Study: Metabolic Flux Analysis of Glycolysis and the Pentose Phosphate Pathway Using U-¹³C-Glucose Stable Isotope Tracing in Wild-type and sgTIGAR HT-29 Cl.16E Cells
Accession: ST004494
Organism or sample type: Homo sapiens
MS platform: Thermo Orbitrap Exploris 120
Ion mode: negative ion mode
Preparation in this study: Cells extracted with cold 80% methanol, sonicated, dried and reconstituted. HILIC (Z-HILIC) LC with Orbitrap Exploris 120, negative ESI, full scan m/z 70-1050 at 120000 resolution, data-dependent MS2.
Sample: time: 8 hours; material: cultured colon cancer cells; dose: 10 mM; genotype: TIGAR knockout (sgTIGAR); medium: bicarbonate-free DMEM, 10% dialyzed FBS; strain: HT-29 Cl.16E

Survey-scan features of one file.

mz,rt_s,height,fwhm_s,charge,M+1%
146.966,10,4.3e6,2,-,-
146.966,13,4.3e6,4,-,-
146.966,16,4.4e6,1,-,-
146.966,17,4.4e6,4,-,-
409.311,20,8.3e6,1,1,32
223.028,20,6.7e6,2,-,-
141.017,20,2.6e6,9,-,-
407.296,20,2.3e6,2,1,32
433.141,20,1.2e7,2,1,24
443.248,20,4.8e6,2,1,24
489.278,20,2.3e6,2,1,31
485.283,21,1.1e8,2,1,31
473.283,21,7.7e7,2,1,31
848.535,21,2.6e6,2,1,53
543.296,21,1.9e6,2,1,42
388.155,21,2.6e7,2,1,27
343.170,21,8.9e6,2,1,24
205.160,21,6.4e6,2,1,14
860.535,21,5.5e6,2,1,51
874.445,21,2.3e6,2,1,57
570.260,21,2.0e6,2,1,26
374.245,21,3.6e7,2,1,24
417.322,21,1.5e7,2,1,25
301.166,21,5.0e6,2,1,13
404.150,21,3.4e6,2,1,31
233.155,21,2.5e6,2,1,13
389.291,22,1.2e7,2,1,25
465.304,22,9.6e6,2,1,29
479.284,22,3.6e6,2,-,-
819.518,22,2.2e6,3,1,63
141.017,22,2.1e6,11,-,-
434.266,22,2.1e6,2,1,27
250.145,22,2.1e6,2,1,22
339.200,22,2.6e7,2,1,19
473.218,22,2.0e7,2,1,26
461.033,22,1.4e7,2,1,21
488.052,22,1.0e7,2,1,20
321.211,22,5.6e6,2,1,13
465.027,22,4.2e6,2,1,28
211.134,22,3.0e6,2,1,16
221.155,22,2.0e6,2,1,14
485.077,22,8.9e7,2,1,24
293.179,22,3.0e7,2,1,16
489.071,22,9.2e6,2,1,24
365.267,22,4.4e6,3,1,21
468.062,22,2.9e6,2,1,24
613.541,22,2.1e6,1,1,36
709.328,22,5.5e6,2,1,49
155.027,22,2.3e6,1,-,-
283.264,23,1.1e8,3,1,18
325.184,23,3.0e7,3,1,20
223.028,23,7.6e6,2,1,6
707.312,23,3.5e6,2,1,53
363.252,23,2.5e6,3,1,20
329.249,23,2.2e6,3,-,-
239.060,23,2.0e6,4,-,-
281.249,23,7.7e7,3,1,21
681.296,23,9.2e6,2,1,38
303.233,23,6.4e6,3,1,24
155.027,23,6.0e6,1,-,-
327.233,23,3.9e6,3,1,20
305.249,23,2.7e6,3,1,22
487.083,23,2.7e6,4,-,-
691.211,23,2.4e6,2,1,49
289.087,23,2.1e6,2,1,28
265.148,23,1.1e8,2,1,12
311.169,23,2.6e7,3,1,18
337.236,23,6.8e6,4,1,21
269.249,23,4.5e6,3,1,21
301.217,23,3.7e6,3,1,26
157.024,23,1.9e6,1,-,-
255.233,23,2.5e8,3,1,17
202.079,23,8.5e6,4,1,13
279.233,23,6.6e6,3,1,17
203.087,23,4.2e6,4,-,-
267.233,23,3.4e6,3,1,14
845.611,23,2.9e6,5,-,-
817.580,24,5.2e6,5,1,75
249.150,24,1.9e6,2,-,-
253.217,24,1.8e7,3,1,22
297.153,24,7.0e6,3,1,19
356.263,24,2.3e6,3,-,-
241.217,24,6.9e6,3,1,23
844.607,24,3.8e6,5,-,-
370.278,24,2.7e6,3,1,28
354.247,24,2.2e6,4,1,29
227.202,25,2.6e7,3,1,16
816.576,25,1.1e7,5,-,-
365.139,25,6.6e6,2,1,29
788.545,25,5.1e6,4,1,49
791.564,25,4.2e6,6,1,36
342.247,25,3.9e6,3,1,19
746.513,25,2.8e6,4,1,52
213.186,25,3.2e6,1,1,16
720.498,25,3.0e6,4,1,53
171.139,25,1.3e7,2,1,10
790.561,25,9.4e6,6,-,-
328.232,25,6.8e6,3,1,18
297.244,25,3.9e6,4,1,22
762.529,25,3.3e6,5,1,46
299.259,25,2.1e6,3,-,-
225.186,25,2.0e6,2,1,21
269.212,26,3.7e6,3,1,19
199.170,26,9.0e6,2,1,16
271.228,27,2.5e6,4,1,16
185.155,27,3.2e6,2,1,11
269.131,27,5.4e6,2,1,19
353.049,28,2.6e6,2,1,17
171.139,28,6.3e6,2,1,9
118.993,29,2.3e6,1,-,-
293.176,29,3.0e6,2,1,19
215.002,29,2.3e6,1,1,9
157.123,30,1.6e7,2,1,8
187.007,32,3.2e6,1,1,7
143.108,32,3.1e6,2,1,9
582.379,33,2.3e6,2,1,24
528.273,33,2.3e6,4,1,30
526.258,33,2.1e6,3,1,29
554.346,33,1.1e7,2,1,28
209.155,33,1.0e7,1,1,14
580.362,33,9.9e6,2,1,32
253.145,33,5.6e6,1,1,15
552.331,33,3.7e6,2,1,30
478.294,33,3.5e6,2,1,29
436.283,33,3.0e6,1,1,24
381.192,33,2.8e6,1,1,23
500.278,33,2.2e6,2,1,31
172.991,33,2.1e6,1,-,-
242.176,33,6.0e6,1,1,14
329.190,33,3.5e6,1,1,15
192.049,33,3.3e6,1,1,10
134.047,33,2.0e6,1,-,-
141.017,35,2.3e6,46,-,-
146.966,37,2.3e6,4,-,-
146.966,40,2.5e6,3,-,-
146.966,42,2.7e6,2,-,-
146.966,48,3.2e6,6,-,-
129.056,51,3.1e6,6,-,-
146.966,51,3.1e6,3,-,-
129.056,52,3.5e6,5,1,7
146.966,53,3.1e6,2,-,-
146.966,55,3.4e6,2,-,-
146.966,56,3.4e6,2,-,-
168.067,58,5.3e6,5,-,-
146.966,58,3.4e6,2,-,-
150.056,58,3.2e6,5,1,10
146.966,60,3.5e6,2,-,-
353.049,65,5.7e6,10,1,21
183.066,65,4.3e6,5,1,11
146.966,72,3.6e6,9,-,-
146.966,77,3.8e6,6,-,-
146.966,83,3.6e6,11,-,-
141.017,85,2.2e6,11,-,-
141.017,92,2.4e6,7,-,-
209.949,96,4.3e7,3,1,1
243.899,96,2.5e7,3,1,1
244.897,96,9.8e6,3,1,6
146.966,96,8.4e6,4,-,-
198.904,97,1.0e7,3,-,-
210.950,97,5.4e6,3,1,17
141.017,102,2.1e6,5,-,-
141.017,104,2.3e6,2,-,-
146.966,104,3.5e6,6,-,-
146.966,108,3.5e6,10,-,-
141.017,110,2.5e6,8,-,-
141.017,114,2.7e6,4,-,-
141.017,115,2.7e6,4,-,-
146.966,117,3.0e6,1,-,-
146.966,119,2.9e6,2,-,-
146.966,121,2.9e6,13,-,-
141.017,126,3.0e6,11,-,-
141.017,128,3.0e6,8,-,-
147.045,132,6.0e6,4,1,11
246.075,132,3.5e6,6,1,13
249.049,132,2.5e6,6,1,13
164.072,133,3.7e7,4,1,10
351.133,133,3.8e6,4,1,18
130.087,137,7.4e6,1,-,-
130.087,140,5.9e7,2,-,-
283.164,140,4.6e6,4,1,12
146.966,140,3.5e6,9,-,-
130.087,140,6.1e7,2,1,7
212.090,141,4.1e6,6,1,9
141.017,142,2.2e6,2,-,-
146.966,143,2.7e6,1,-,-
146.966,144,2.8e6,2,-,-
132.012,146,2.9e6,1,-,-
130.087,148,3.8e6,1,-,-
146.966,148,2.6e6,2,-,-
216.990,148,2.3e6,4,1,5
132.012,149,5.7e6,2,1,4
132.012,150,6.7e6,2,-,-
131.091,150,3.7e6,2,-,-
146.966,150,2.6e6,1,-,-
212.090,151,2.7e6,5,1,10
130.087,152,5.7e7,1,1,0
146.966,152,3.0e6,1,-,-
131.091,152,3.8e6,3,1,3
283.164,152,2.3e6,4,1,13
130.087,152,5.4e7,1,1,0
146.966,153,3.2e6,6,-,-
203.083,153,9.6e6,4,1,11
130.087,154,2.7e7,2,-,-
141.017,157,3.1e6,14,-,-
296.074,159,2.2e6,3,1,9
233.078,159,2.6e6,2,1,9
143.046,159,2.0e6,3,1,7
251.097,160,3.7e6,4,1,11
281.108,160,3.7e6,4,1,13
141.017,160,3.5e6,3,-,-
152.002,161,4.0e6,4,1,4
141.017,162,3.5e6,1,-,-
148.044,166,3.5e6,4,1,7
146.966,166,2.9e6,9,-,-
92.034,167,2.0e6,1,-,-
89.024,167,2.3e6,1,-,-
146.966,168,2.8e6,2,-,-
88.040,169,5.3e6,1,-,-
207.058,169,2.4e6,1,-,-
92.034,169,9.0e7,2,-,-
189.056,169,4.7e6,1,1,3
89.024,170,3.8e7,2,1,0
92.034,170,7.7e7,2,1,0
303.081,170,4.5e6,3,1,10
207.058,170,2.6e6,1,-,-
218.103,171,7.8e7,3,1,0
190.052,171,2.3e7,4,1,4
193.062,171,1.9e7,4,-,-
219.107,171,7.7e6,3,1,4
187.042,171,6.6e6,4,1,8
189.056,171,6.1e6,3,1,4
192.066,171,5.0e6,4,1,2
437.214,171,3.4e6,2,1,19
333.127,171,2.2e6,3,1,11
92.034,171,7.4e7,1,1,0
88.040,171,1.2e7,2,1,4
204.048,171,2.6e6,5,-,-
202.079,171,2.3e6,4,1,22
146.082,171,2.0e6,3,1,7
89.024,172,4.4e7,2,-,-
88.040,172,7.0e6,2,-,-
92.034,172,5.9e7,1,-,-
89.024,172,2.6e7,1,-,-
92.034,173,7.3e7,2,-,-
92.034,174,2.5e7,1,-,-
89.024,174,1.3e7,2,-,-
141.017,174,2.8e6,3,-,-
92.034,175,2.7e7,2,-,-
92.034,176,1.1e7,1,-,-
89.024,176,5.4e6,3,-,-
92.034,177,9.6e6,4,-,-
141.017,177,3.4e6,3,-,-
141.017,182,3.7e6,12,-,-
146.966,182,2.7e6,18,-,-
116.072,183,2.5e6,1,-,-
92.034,184,4.7e6,7,-,-
116.072,185,2.1e7,2,-,-
198.075,185,2.1e6,2,-,-
116.072,186,2.4e7,4,1,5
116.072,186,2.3e7,1,1,6
146.966,192,3.0e6,11,-,-
114.056,192,2.6e6,1,1,7
116.063,193,2.4e6,1,-,-
116.063,195,4.7e6,2,-,-
114.056,195,1.5e7,1,-,-
92.034,195,1.9e6,1,-,-
118.069,196,3.3e6,2,-,-
114.056,196,1.9e7,3,1,0
116.063,196,6.6e6,2,-,-
118.070,196,3.3e6,1,-,-
117.066,196,2.2e6,4,-,-
119.073,196,2.0e6,4,-,-
141.017,198,3.5e6,9,-,-
265.044,201,9.2e6,3,1,10
383.122,201,4.7e6,2,1,19
146.966,201,3.9e6,4,-,-
180.067,202,3.2e7,3,1,9
163.040,202,2.0e6,3,1,10
141.017,204,3.6e6,5,1,5
92.928,206,2.3e6,1,-,-
136.892,206,3.7e6,1,-,-
197.808,206,3.4e6,2,-,-
209.949,206,3.1e6,1,1,13
195.811,206,2.5e6,1,-,-
182.930,206,2.2e6,1,1,14
165.837,206,6.5e6,1,-,-
134.895,207,1.7e7,2,-,-
162.839,207,3.3e6,1,-,-
136.892,207,5.6e6,1,-,-
195.811,207,2.6e6,1,-,-
135.895,207,2.1e6,2,1,6
221.053,207,8.9e7,2,1,0
165.837,207,9.7e6,1,-,-
215.033,207,6.2e6,2,1,7
220.050,207,4.2e6,2,-,-
92.034,207,3.5e6,2,-,-
130.889,207,3.2e6,1,-,-
167.834,207,3.0e6,2,1,19
128.892,207,2.7e6,1,1,14
163.840,208,9.9e6,2,-,-
92.928,208,6.7e6,2,-,-
162.842,208,6.3e6,1,-,-
164.840,208,5.9e6,1,-,-
94.925,208,4.8e6,2,-,-
160.842,208,3.4e6,2,-,-
162.839,208,3.0e6,1,-,-
166.835,208,2.1e6,1,-,-
379.146,208,1.4e7,1,-,-
289.050,208,4.4e6,1,-,-
378.149,208,3.1e6,1,1,3
325.027,208,2.4e6,1,1,11
128.035,208,1.6e7,1,-,-
128.892,208,3.0e6,2,1,13
128.035,209,4.2e7,1,-,-
218.103,209,2.3e6,9,1,11
129.039,210,6.8e6,2,1,13
134.895,210,3.9e6,2,-,-
128.035,211,1.3e8,3,1,6
130.889,211,1.9e6,3,-,-
128.035,212,1.4e8,3,1,5
165.837,212,2.5e6,1,-,-
163.840,212,2.6e6,1,-,-
92.034,212,3.1e6,5,-,-
94.925,213,2.3e6,4,-,-
92.928,213,3.1e6,1,-,-
130.889,213,2.2e6,1,-,-
136.892,213,1.9e6,3,-,-
89.024,213,2.4e6,5,-,-
128.892,213,2.3e6,3,-,-
165.837,213,3.5e6,2,-,-
92.034,214,3.2e6,2,-,-
130.889,214,2.6e6,2,-,-
165.837,215,4.7e6,1,-,-
92.928,215,5.1e6,2,-,-
116.035,215,2.2e6,2,1,9
148.053,215,6.5e6,2,1,16
164.839,215,3.6e6,3,-,-
130.889,215,3.3e6,1,-,-
118.042,215,2.7e6,2,1,4
146.046,215,4.9e6,2,1,11
325.027,215,3.5e6,4,1,14
74.025,215,3.2e6,3,-,-
89.024,215,2.5e6,2,-,-
289.050,216,3.9e6,4,-,-
92.928,216,6.9e6,1,-,-
128.892,216,3.4e6,2,1,14
157.908,216,2.3e6,2,1,6
94.925,216,5.2e6,5,-,-
136.892,216,4.3e6,2,-,-
155.911,216,2.8e6,2,-,-
164.840,217,6.8e6,2,-,-
160.842,217,2.5e6,7,-,-
166.835,217,2.4e6,3,-,-
163.840,217,1.0e7,4,-,-
165.837,217,9.8e6,3,-,-
289.070,217,8.5e6,3,1,12
162.842,217,7.2e6,3,-,-
167.834,217,3.3e6,3,-,-
162.839,217,2.5e6,4,-,-
155.911,217,3.1e6,2,-,-
268.801,217,2.1e6,4,-,-
134.895,218,2.0e7,3,-,-
136.892,218,6.3e6,2,-,-
92.034,218,4.3e6,7,-,-
146.046,218,3.9e6,2,-,-
135.895,218,2.2e6,5,1,6
82.954,218,2.0e6,4,-,-
148.053,218,5.0e6,2,1,15
155.911,219,2.0e6,2,-,-
182.930,219,4.3e6,1,1,13
195.811,219,2.2e6,4,1,4
197.808,219,3.2e6,5,-,-
134.895,220,1.4e7,3,-,-
209.949,220,8.1e6,2,1,13
141.017,220,3.1e6,4,-,-
74.024,222,4.4e6,2,-,-
92.034,223,1.5e7,2,-,-
74.024,223,7.0e6,2,-,-
118.041,223,4.7e6,1,-,-
123.048,223,3.4e6,2,-,-
379.145,223,5.2e7,2,1,1
378.149,223,1.3e7,2,-,-
373.125,223,8.4e6,2,1,7
378.142,223,4.6e6,2,-,-
215.033,223,4.4e6,2,1,5
372.129,223,2.2e6,2,-,-
185.076,223,8.9e6,2,-,-
413.116,223,2.2e6,1,-,-
395.105,224,6.1e6,1,1,5
317.118,224,2.3e6,2,-,-
92.034,224,1.6e7,2,-,-
74.024,224,8.1e6,2,-,-
118.041,224,6.5e6,1,-,-
89.024,224,4.6e6,7,-,-
105.038,224,3.7e6,3,-,-
89.043,224,3.3e6,3,-,-
141.017,226,7.2e6,5,-,-
156.991,227,7.9e7,2,-,-
158.989,227,6.0e6,2,-,-
141.017,228,6.7e6,1,-,-
